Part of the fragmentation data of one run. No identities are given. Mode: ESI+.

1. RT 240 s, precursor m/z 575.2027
337.1033:100 261.1081:51 338.1071:21 262.1065:8 137.0582:8 311.1840:5 339.1186:5 365.1378:5 235.1421:4 366.1396:4

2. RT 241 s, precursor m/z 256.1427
163.0730:100 105.0334:37 164.0779:11 106.0384:8 117.0892:7 177.0879:6 217.0761:5 171.1045:5 239.1222:5 153.0595:5

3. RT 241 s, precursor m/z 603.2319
365.1352:100 261.1082:30 366.1389:25 601.2479:19 207.1259:8 337.1020:8 179.1044:6 301.1406:6 435.2760:6 105.0664:5

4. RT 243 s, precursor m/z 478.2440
239.1262:100 163.0738:95 105.0320:68 117.0904:26 164.0775:23 240.1274:17 123.0438:13 244.0618:10 106.0347:8 215.0225:7

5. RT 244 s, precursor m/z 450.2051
433.2063:100 434.2089:32 155.0679:12 227.1247:11 413.2137:4 113.0582:4 389.1769:3 127.0719:3 309.1676:3 414.2227:3

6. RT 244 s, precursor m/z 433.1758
155.0701:100 401.2160:98 413.2201:95 217.1063:51 227.1261:51 389.1781:49 111.0436:43 213.1098:42 383.2082:41 414.2148:32

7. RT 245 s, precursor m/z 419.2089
401.2151:100 245.1373:95 227.1280:74 213.1103:68 383.2040:55 387.2335:35 402.2176:31 228.1300:23 261.1078:22 231.1213:22

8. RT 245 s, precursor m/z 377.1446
258.0996:100 295.0839:13 197.0079:10 215.0202:7 259.0997:7 197.0885:6 277.0703:6 313.0996:6 261.0995:6 223.0937:6

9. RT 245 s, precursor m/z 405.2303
245.1363:100 387.2351:91 217.1424:55 227.1262:21 171.1002:18 369.2268:18 388.2409:16 246.1420:12 370.2277:10 218.1448:9

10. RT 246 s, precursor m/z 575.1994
337.1016:100 261.1069:42 338.1053:23 365.1314:15 197.0134:12 369.2428:7 262.1104:7 381.1342:7 335.2486:6 561.0186:6

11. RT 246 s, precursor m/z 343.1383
163.0732:100 105.0314:47 164.0755:14 106.0335:9 341.2487:9 142.0748:7 223.1262:7 107.0851:7 235.0475:7 244.0943:7

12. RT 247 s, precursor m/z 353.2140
351.2119:100 289.1107:40 351.1646:27 235.1298:23 290.1064:23 201.1634:22 247.0228:22 95.0811:21 178.9952:21 197.0145:21

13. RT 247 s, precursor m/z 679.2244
365.1327:100 337.1015:50 366.1345:32 338.1019:12 353.2274:11 313.1878:10 213.1452:10 261.1315:10 348.2752:8 463.2664:8

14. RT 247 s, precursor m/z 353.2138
351.2102:100 141.0199:51 341.1386:38 207.1401:35 163.1146:33 290.1031:33 295.0579:33 214.0847:32 94.0699:30 107.0460:30

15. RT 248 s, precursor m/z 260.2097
199.1693:100 217.0808:73 106.0885:68 200.1701:56 143.0838:44 155.0653:41 239.1098:39 167.1177:38 211.1308:38 205.1153:35

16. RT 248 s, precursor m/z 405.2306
387.2346:100 388.2345:37 245.1365:33 227.1257:27 369.2246:24 217.1399:16 189.1103:9 171.1001:7 199.1342:7 126.0997:6

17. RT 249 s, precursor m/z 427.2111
425.2514:100 233.0749:79 333.1443:56 211.1193:54 385.1622:52 392.0325:52 167.0202:50 346.1437:50 119.0507:48 176.0787:48

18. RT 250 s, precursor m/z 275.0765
105.0336:100 273.1636:64 137.1373:48 257.2495:48 137.0605:44 121.0985:43 125.1354:43 195.1244:41 221.0996:41 165.0910:39

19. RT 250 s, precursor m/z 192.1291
119.0475:100 105.0314:54 135.1180:20 120.0485:19 172.0446:12 173.9719:12 118.9596:11 100.0740:11 105.0682:11 173.0448:10

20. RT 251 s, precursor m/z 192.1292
105.0322:100 119.0466:62 123.0419:33 177.0883:15 91.0529:12 120.0515:11 100.0741:9 131.0847:9 168.9766:9 173.0212:9

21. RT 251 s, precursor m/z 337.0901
335.2112:100 279.1523:46 291.2082:46 296.0150:46 177.1540:42 237.1402:41 211.2001:39 287.1343:39 191.1017:37 113.0606:36

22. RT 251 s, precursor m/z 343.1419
163.0732:100 105.0312:44 164.0782:21 106.0355:7 273.0770:6 165.0859:5 223.1441:5 307.1248:5 175.0750:5 99.0395:5

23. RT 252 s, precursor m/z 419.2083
201.1101:100 401.2141:70 273.1680:45 402.2160:15 202.1127:8 229.1412:7 403.2217:6 111.0416:6 274.1726:5 129.0523:4

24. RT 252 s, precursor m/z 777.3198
103.0543:100 291.1606:76 433.2550:76 437.1781:71 265.1161:67 99.0810:64 106.0752:62 186.1595:62 302.1625:62 128.0567:60

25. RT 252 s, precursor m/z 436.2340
401.2145:100 201.1101:97 273.1671:47 402.2138:29 202.1154:19 274.1740:18 291.1787:13 377.1523:11 111.0429:11 101.0573:10

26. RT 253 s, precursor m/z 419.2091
201.1101:100 401.2152:57 273.1671:42 402.2151:22 111.0423:17 202.1133:16 291.1729:9 417.2230:8 274.1665:8 129.0531:7

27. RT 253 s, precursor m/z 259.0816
257.2419:100 81.0007:70 104.0558:70 205.0793:70 215.1961:65 223.1144:65 237.1555:62 257.0946:62 223.0758:57 235.0689:57

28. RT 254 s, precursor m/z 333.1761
149.0583:100 115.0746:31 105.0327:22 150.0601:20 273.1692:20 201.1084:18 245.1049:11 315.1818:9 183.0968:9 111.0413:9

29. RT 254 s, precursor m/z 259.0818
245.1391:100 217.0851:93 209.0733:90 103.0769:76 113.0649:68 247.1574:68 257.2477:66 114.0628:63 196.1033:63 164.0742:61

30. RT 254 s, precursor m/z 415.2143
397.2192:100 227.1239:88 171.1008:85 125.0963:53 165.0911:52 228.1255:49 115.0544:35 186.0755:33 107.0859:32 261.1070:32

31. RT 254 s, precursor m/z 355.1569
235.1331:100 353.2190:92 353.1914:79 267.1337:58 169.0872:56 207.0974:54 236.0914:54 277.1332:54 183.0263:52 116.9989:50

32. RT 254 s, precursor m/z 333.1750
149.0582:100 105.0327:33 177.0864:28 195.0959:27 115.0747:20 178.0921:14 273.1663:13 201.1128:10 150.0619:10 301.0940:8

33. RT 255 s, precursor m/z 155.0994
109.0999:100 137.0943:22 110.1021:21 95.0842:6 95.0490:5 119.0853:5 109.0638:5 107.0848:3 138.0967:3 139.0110:3

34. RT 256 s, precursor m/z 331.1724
149.0576:100 105.0308:22 177.0870:21 150.0623:15 226.2133:12 256.1360:5 329.1935:5 111.0755:5 135.0846:5 279.1923:5

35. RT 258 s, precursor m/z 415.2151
227.1259:100 397.2192:46 171.1003:37 398.2208:36 362.2409:24 379.2546:23 413.2666:22 228.1267:20 261.1100:18 267.1077:17

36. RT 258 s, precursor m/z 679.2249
365.1334:100 337.1010:48 366.1366:15 149.0620:6 141.0696:5 223.0670:5 490.5256:5 549.5878:5 305.1874:4 335.1760:4

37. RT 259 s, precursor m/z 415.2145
227.1268:100 171.0993:49 189.1095:24 241.1433:20 261.1076:16 397.2197:15 311.1344:13 125.0946:12 132.0654:12 299.1567:12

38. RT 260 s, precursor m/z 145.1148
103.0739:100 115.0744:51 117.0876:43 109.1006:40 118.0917:28 127.1067:26 110.0996:25 133.0612:20 129.0668:16 116.0781:13

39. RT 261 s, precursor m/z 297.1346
107.0479:100 108.0516:11 177.0902:10 257.2451:7 133.0626:7 134.0629:3 275.2596:3 237.0942:3 295.2185:3 105.0306:2

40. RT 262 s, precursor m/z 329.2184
149.0574:100 293.2072:31 105.0322:27 157.1203:25 294.2153:25 257.1890:17 311.2162:17 155.1031:16 177.1274:14 312.2298:14

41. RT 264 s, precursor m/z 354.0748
168.0803:100 351.2110:72 352.2140:60 169.0854:48 181.0732:31 182.0768:29 105.0336:22 143.1100:22 311.1694:22 183.0800:21

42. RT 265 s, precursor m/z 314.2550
149.0581:100 105.0326:43 177.0895:26 150.0622:17 181.0841:10 295.2322:10 277.2159:9 144.9927:7 165.0834:7 195.0994:7

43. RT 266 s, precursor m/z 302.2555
266.2463:100 267.2479:28 284.2549:20 236.2354:17 268.2556:15 264.2336:9 200.1989:8 234.2162:8 177.0883:8 183.1734:8

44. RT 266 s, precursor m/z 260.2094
199.1666:100 106.0847:79 258.2469:31 147.1144:24 242.2106:22 113.0621:20 244.0945:20 160.9913:19 242.0952:19 240.1256:18

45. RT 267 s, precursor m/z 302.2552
266.2451:100 267.2484:27 183.1736:16 236.2336:13 237.2332:9 268.2545:9 109.1025:9 163.0773:9 264.2318:9 213.0766:8

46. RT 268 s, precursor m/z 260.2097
106.0859:100 199.1665:81 200.1694:47 176.0418:42 182.0887:35 91.0518:32 93.0700:32 120.0834:32 230.0875:32 159.0673:31

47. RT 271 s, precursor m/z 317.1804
149.0581:100 177.0883:45 105.0312:34 150.0632:17 299.1806:12 151.0663:10 252.1835:9 112.9866:9 129.0667:9 135.1146:9

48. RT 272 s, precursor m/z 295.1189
211.0743:100 212.0736:16 128.0603:14 257.2407:13 165.0715:11 153.0673:10 155.0780:9 129.0694:7 179.1052:7 125.0953:6

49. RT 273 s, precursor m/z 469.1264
467.2584:100 466.2483:98 449.7962:83 388.2034:80 403.2076:78 371.1820:68 107.0850:66 179.0032:66 271.1680:66 446.7486:66

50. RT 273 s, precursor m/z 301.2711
240.2317:100 163.0713:13 261.1087:12 105.0308:11 241.2318:9 113.0587:8 116.0630:8 170.0890:8 127.1090:8 172.0861:7

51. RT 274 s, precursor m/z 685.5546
240.2302:100 343.2938:82 344.2961:21 241.2337:17 345.2975:7 117.0654:5 299.1873:4 128.0567:4 365.2784:4 183.1749:4

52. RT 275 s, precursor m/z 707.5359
365.1341:100 240.2305:26 365.2770:25 366.1366:22 367.1455:14 131.0809:11 307.2702:10 413.2418:8 343.2884:7 366.2802:7

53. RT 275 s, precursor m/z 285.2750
240.2306:100 106.0862:35 241.2318:29 183.1740:20 200.1301:18 208.2287:18 137.1302:17 188.9884:17 259.1483:17 143.0907:17

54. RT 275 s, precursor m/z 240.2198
163.0741:100 105.0326:67 183.1731:27 193.0939:21 164.0791:17 95.0850:16 129.0734:16 107.0891:15 125.0908:15 178.1290:15

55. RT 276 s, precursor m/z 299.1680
177.0877:100 257.2448:59 283.1725:38 163.0775:29 279.2593:27 125.1308:23 240.2262:22 256.2726:22 122.0718:22 105.0306:20

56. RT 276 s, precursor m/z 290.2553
288.2878:100 272.2550:19 254.2446:11 106.0862:9 275.1946:5 273.2582:4 237.1401:3 271.1223:3 201.1164:3 123.1152:3

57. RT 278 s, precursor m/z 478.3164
316.2823:100 317.2880:21 288.1019:15 298.2905:15 261.1154:14 289.2166:14 97.0269:12 427.2825:12 212.0678:12 318.2938:12

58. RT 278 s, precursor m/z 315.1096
149.0582:100 105.0326:39 177.0882:31 150.0581:12 106.0343:11 178.0936:10 218.1121:7 154.0646:7 277.1806:7 142.1294:7

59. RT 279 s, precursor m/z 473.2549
401.2141:100 201.1103:36 111.0424:25 273.1670:24 255.1562:15 402.2164:12 202.1127:12 101.0578:11 129.0520:11 183.0967:10

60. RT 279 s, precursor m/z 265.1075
229.0885:100 185.0092:68 257.0659:66 129.0209:49 202.0667:46 221.0291:38 238.0963:36 166.9996:31 203.0209:28 147.0351:25

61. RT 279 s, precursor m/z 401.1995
201.1106:100 111.0415:36 273.1701:36 129.0531:33 265.1095:26 202.1099:25 163.0748:19 239.1190:17 399.2344:14 267.1140:13

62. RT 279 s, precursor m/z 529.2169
365.1346:100 321.1057:95 143.1076:89 495.3289:89 527.2574:74 527.3045:74 161.0946:71 298.0983:71 373.2036:71 210.1151:68

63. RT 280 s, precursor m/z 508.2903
273.1686:100 473.2727:82 401.2144:62 474.2754:18 111.0430:17 402.2189:14 201.1104:14 274.1701:12 491.2813:9 129.0521:6

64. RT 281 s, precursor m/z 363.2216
164.0787:100 163.0744:60 105.0334:31 201.1105:31 243.1008:25 106.0395:19 245.1349:17 106.0712:15 169.1208:13 275.0816:13

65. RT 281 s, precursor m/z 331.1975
149.0582:100 105.0312:24 171.0990:14 189.1132:13 279.1944:13 106.0353:7 316.2830:7 150.0634:7 161.1292:7 280.2008:6

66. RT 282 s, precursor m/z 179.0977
123.0419:100 161.0935:68 105.0305:32 117.0706:30 118.0751:27 162.0972:23 104.0599:15 103.0555:15 133.0611:15 119.0811:14

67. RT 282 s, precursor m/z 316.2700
280.2622:100 281.2646:23 149.0587:18 177.0893:13 250.2512:10 105.0322:9 278.2454:8 298.2717:8 299.2792:6 262.2484:6

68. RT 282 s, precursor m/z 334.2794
149.0583:100 316.2844:82 105.0322:42 317.2827:30 150.0623:26 298.2714:13 279.1955:12 153.0939:10 300.1995:10 217.1414:10

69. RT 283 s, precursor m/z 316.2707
280.2614:100 149.0577:32 281.2643:28 250.2511:18 105.0320:14 298.2750:13 197.1867:8 177.0891:8 278.2450:7 299.2785:6

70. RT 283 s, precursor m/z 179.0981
123.0437:100 177.0887:64 105.0339:63 161.0922:42 147.0402:30 129.0192:26 133.0954:25 106.0376:24 94.0641:22 118.0743:22

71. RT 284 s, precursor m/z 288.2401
227.1994:100 106.0850:32 228.2014:27 107.0879:4 101.0579:3 88.0749:3 183.1735:3

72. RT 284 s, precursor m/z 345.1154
163.0739:100 105.0324:45 164.0775:13 177.0893:11 240.2273:8 106.0343:7 107.0378:5 301.2717:5 135.1100:4 171.0993:4

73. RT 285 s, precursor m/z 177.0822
105.0324:100 123.0431:32 106.0342:17 124.0451:4 141.0885:4 161.0580:3 161.0076:3 129.0148:2 104.9378:2 106.9720:2

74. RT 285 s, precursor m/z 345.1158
163.0738:100 105.0316:48 177.0896:18 164.0770:17 201.1123:13 240.2307:5 209.1164:5 293.2055:5 109.1053:4 183.1285:4

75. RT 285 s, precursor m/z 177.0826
105.0321:100 123.0418:14 106.0349:7 124.0436:4 144.0487:3 112.9042:3 138.0049:3 111.0089:3 115.0544:2 152.0625:2

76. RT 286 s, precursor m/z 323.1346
177.0896:100 105.0316:34 178.0922:21 201.1124:15 195.0982:5 123.0441:5 101.0580:5 321.1043:3 111.0424:2 289.1681:2

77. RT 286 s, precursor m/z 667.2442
345.1288:100 346.1328:18 649.3008:13 155.0692:8 365.1453:6 527.2568:6 650.3102:6 347.1375:5 366.1361:5 177.0925:5

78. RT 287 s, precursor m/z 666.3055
649.3051:100 155.0683:77 650.3077:42 217.1054:21 111.0426:15 173.0783:14 651.3124:13 127.0729:8 156.0714:6 344.1288:4

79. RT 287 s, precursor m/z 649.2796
155.0690:100 111.0428:23 173.0793:15 337.1019:14 217.1055:14 127.0744:10 156.0720:9 113.0578:7 605.2830:6 433.2009:5

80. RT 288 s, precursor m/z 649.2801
155.0691:100 111.0427:33 127.0727:21 217.1043:18 156.0728:15 173.0798:14 337.1024:13 605.2778:10 113.0579:8 606.2800:7

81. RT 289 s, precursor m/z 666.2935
155.0688:100 649.3077:98 365.1326:39 650.3046:33 173.0798:20 111.0423:15 217.1040:12 288.2867:11 137.0567:11 199.0991:11

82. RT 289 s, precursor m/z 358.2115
163.0735:100 342.1929:34 105.0326:30 343.2000:16 314.1748:10 326.1624:7 164.0753:6 290.1675:5 257.1201:5 221.1053:5

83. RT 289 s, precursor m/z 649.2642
337.1023:100 338.1063:22 335.2152:17 155.0690:16 365.1363:13 336.2238:12 467.2240:12 111.0405:12 606.2773:10 288.2874:10

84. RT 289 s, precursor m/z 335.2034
150.0576:100 149.0535:93 105.0310:58 333.2029:45 109.0651:40 299.2012:37 289.0814:36 201.1607:34 262.2462:33 151.0663:32

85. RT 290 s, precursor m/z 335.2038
149.0577:100 105.0316:93 150.0614:67 333.2005:66 121.0993:39 215.1130:30 226.1150:30 299.2276:30 218.1034:27 142.0797:26

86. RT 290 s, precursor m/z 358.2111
163.0743:100 105.0328:48 342.1931:22 164.0789:9 106.0358:7 125.0020:5 300.1641:5 149.1275:4 343.1989:4 111.0801:4

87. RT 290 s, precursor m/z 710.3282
365.1338:100 366.1403:48 155.0658:9 369.1945:8 693.3326:8 708.3433:7 451.2822:7 520.7979:7 641.3337:7 107.0481:6

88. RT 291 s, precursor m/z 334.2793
149.0579:100 105.0315:20 316.2862:20 332.3140:19 150.0600:13 317.2875:7 149.1008:7 230.1358:7 102.0899:7 297.1999:6

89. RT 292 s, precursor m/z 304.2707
286.2719:100 268.2618:63 113.0588:37 287.2752:33 237.1034:26 268.1970:21 163.0740:19 238.2461:17 123.1201:15 250.2582:15

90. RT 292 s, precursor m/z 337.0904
335.2173:100 195.0975:53 227.0726:39 258.9853:37 273.1559:37 299.1084:37 189.1280:35 216.8367:35 241.1123:34 253.0114:34

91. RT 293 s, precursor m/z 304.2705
286.2722:100 268.2598:87 113.0567:50 287.2741:24 256.2646:19 269.2679:15 145.1230:14 157.1572:14 284.1604:13 166.9507:13

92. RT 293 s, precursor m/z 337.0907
335.2184:100 119.0832:65 198.1827:63 319.2166:59 178.0893:57 107.0871:54 161.9815:52 283.0822:52 321.2517:52 193.1105:50

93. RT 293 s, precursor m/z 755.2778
455.2004:100 271.0747:93 313.1714:87 369.1510:80 235.1451:76 332.1759:71 753.3892:71 221.1557:67 752.4269:67 133.0977:62

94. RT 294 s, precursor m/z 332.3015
149.0582:100 105.0323:38 150.0614:23 294.2752:20 223.1054:6 313.2910:6 268.1515:5 151.0955:5 121.0963:5 315.2101:5

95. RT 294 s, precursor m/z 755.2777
110.0661:100 195.1146:94 105.0662:85 165.0654:71 131.0856:63 255.1537:60 556.1273:60 615.2812:58 376.2132:54 693.3719:54

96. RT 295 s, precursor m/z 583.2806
581.3336:100 365.1234:70 567.3109:62 123.0800:60 267.1479:59 157.0950:57 256.1296:57 581.2756:53 274.2676:49 329.1718:49

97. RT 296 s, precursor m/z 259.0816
113.0564:100 164.0786:89 199.1328:66 202.0217:66 257.0405:66 173.0448:63 149.1251:61 225.1504:61 225.1862:61 240.1625:61

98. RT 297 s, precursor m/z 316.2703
149.0582:100 298.2725:80 280.2620:65 177.0885:54 105.0326:44 299.2740:36 281.2640:23 268.2586:16 262.2486:11 171.1022:10

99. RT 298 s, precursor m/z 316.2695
149.0582:100 298.2701:32 177.0874:31 105.0324:25 280.2594:25 150.0622:12 106.0379:8 263.2355:8 245.2202:7 178.0934:6

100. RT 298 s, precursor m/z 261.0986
245.0646:100 259.1343:93 113.0598:89 126.0623:89 259.0901:89 201.0537:85 223.0878:85 221.2180:78 92.8840:74 127.1114:74

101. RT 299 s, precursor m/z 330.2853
149.0585:100 294.2771:67 295.2807:28 312.2894:17 105.0325:13 264.2651:13 150.0620:10 276.2709:7 265.2726:7 211.2074:6

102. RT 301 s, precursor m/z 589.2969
401.2146:100 415.2289:64 553.3002:57 571.3115:44 383.2057:35 227.1261:34 397.2204:29 572.3113:28 402.2196:26 554.3036:22

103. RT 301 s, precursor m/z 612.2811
609.3584:100 267.1596:73 233.1033:69 197.0942:65 197.0175:60 111.0759:56 434.0781:56 403.1697:54 149.0990:52 310.0726:52

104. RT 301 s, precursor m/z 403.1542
365.1393:100 171.1019:93 401.2158:65 255.1030:61 312.1486:57 272.8176:54 213.1202:52 95.0831:50 178.9980:50 314.1293:50

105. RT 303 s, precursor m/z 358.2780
163.0736:100 105.0320:31 340.2845:14 164.0762:11 241.0692:5 323.2676:4 101.0560:4 197.0482:4 209.1107:4 229.1062:4

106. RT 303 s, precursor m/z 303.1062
285.2736:100 231.1443:69 268.2006:64 187.1647:62 270.1414:62 249.1807:59 99.0791:56 140.1102:56 221.1145:56 171.1331:54

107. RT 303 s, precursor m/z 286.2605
268.2613:100 269.2648:18 263.1582:9 221.0938:9 235.0813:9 153.0546:8 237.1097:8 241.1464:8 243.2303:8 249.1775:8

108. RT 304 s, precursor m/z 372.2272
356.2106:100 357.2121:20 340.1783:13 235.1209:9 328.1899:7 358.2166:5 312.1573:5 341.1851:5 311.1484:4 342.1980:4

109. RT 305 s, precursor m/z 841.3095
117.0676:100 545.3464:100 180.0881:88 131.0836:81 525.1213:81 481.2243:79 608.1755:76 478.7649:69 251.0576:67 263.1548:64

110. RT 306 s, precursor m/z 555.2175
239.1313:100 261.1049:78 497.2234:76 294.2150:74 233.1525:70 502.3257:70 133.1023:64 155.1003:60 248.1491:54 448.3809:54

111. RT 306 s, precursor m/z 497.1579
495.2864:100 129.0486:98 261.1151:58 277.1727:57 445.2878:55 299.1599:45 466.0135:43 262.1238:42 283.1392:42 105.0312:40

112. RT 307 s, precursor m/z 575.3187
387.2357:100 227.1264:60 557.3309:56 415.2318:53 539.3201:45 369.2254:45 245.1364:34 388.2359:29 365.1331:22 337.1029:20

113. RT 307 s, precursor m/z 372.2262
356.2110:100 357.2134:52 340.1784:29 328.1915:21 341.1873:14 284.1383:11 235.1248:10 312.1614:8 270.1261:8 358.2139:8

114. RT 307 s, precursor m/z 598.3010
595.3369:100 163.0751:87 565.3128:87 581.3210:80 365.1481:67 283.8221:65 437.2068:65 209.0445:62 213.1161:62 239.1651:62

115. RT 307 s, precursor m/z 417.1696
307.1505:100 125.1109:97 105.0702:87 154.0918:87 199.0907:87 292.1555:87 275.1441:84 333.9866:84 339.1550:84 399.0627:84

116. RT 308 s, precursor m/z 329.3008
149.0579:100 268.2627:71 105.0315:17 265.1172:17 295.2236:16 269.2642:16 107.0850:13 229.0924:11 293.2047:10 219.0760:7

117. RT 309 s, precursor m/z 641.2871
639.2901:100 111.0437:75 318.2952:69 639.3280:60 91.0530:58 256.1612:49 365.1310:49 337.1037:45 530.2588:45 459.1714:42

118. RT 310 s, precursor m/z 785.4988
268.2617:100 371.3252:72 372.3269:20 269.2645:20 270.2677:4 373.3285:3

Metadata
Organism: Homo sapiens
Acquired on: maXis
Study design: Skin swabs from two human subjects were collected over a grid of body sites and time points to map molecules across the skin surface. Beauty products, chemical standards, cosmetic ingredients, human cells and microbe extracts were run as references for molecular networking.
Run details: material: skin swab
Dataset: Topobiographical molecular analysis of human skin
